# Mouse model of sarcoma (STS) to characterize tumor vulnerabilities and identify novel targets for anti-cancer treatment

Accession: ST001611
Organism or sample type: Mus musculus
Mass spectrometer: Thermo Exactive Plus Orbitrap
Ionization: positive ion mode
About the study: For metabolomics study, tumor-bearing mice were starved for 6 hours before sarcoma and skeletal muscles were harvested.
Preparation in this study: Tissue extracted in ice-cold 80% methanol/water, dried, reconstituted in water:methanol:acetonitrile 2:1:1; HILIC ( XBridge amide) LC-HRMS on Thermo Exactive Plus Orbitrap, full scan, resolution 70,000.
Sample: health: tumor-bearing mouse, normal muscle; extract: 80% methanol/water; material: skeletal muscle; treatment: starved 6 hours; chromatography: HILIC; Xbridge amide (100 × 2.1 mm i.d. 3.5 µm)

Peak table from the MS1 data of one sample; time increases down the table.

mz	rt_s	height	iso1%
329.230	85	4.1e4	-
473.252	87	7.1e4	26
457.278	87	6.8e4	-
257.136	87	2.6e4	-
265.122	87	2.2e4	-
437.166	87	2.1e4	-
491.293	88	2.0e5	31
536.351	88	5.9e4	30
243.102	88	3.7e4	17
344.226	89	2.9e5	19
330.210	89	2.1e5	17
358.242	89	1.7e5	-
317.152	89	1.1e5	15
316.195	89	5.0e4	-
349.181	89	3.2e4	-
492.324	89	3.1e4	-
655.317	89	2.9e4	-
371.163	89	2.8e4	25
475.298	89	2.6e4	-
516.209	89	2.5e4	-
357.148	89	2.4e4	-
520.356	91	7.4e4	35
369.352	91	5.6e4	-
355.227	91	4.7e4	-
503.329	91	3.7e4	-
534.372	91	2.4e4	-
399.212	91	2.1e4	-
215.979	92	1.5e5	7
299.140	92	4.7e4	-
436.252	92	2.3e4	-
884.544	94	3.2e5	54
585.271	94	1.5e5	35
390.268	94	9.5e4	18
392.284	94	9.4e4	-
388.252	94	6.1e4	-
364.252	94	5.7e4	-
867.518	94	5.4e4	55
584.264	94	5.1e4	-
359.259	94	4.8e4	24
361.274	95	4.6e5	26
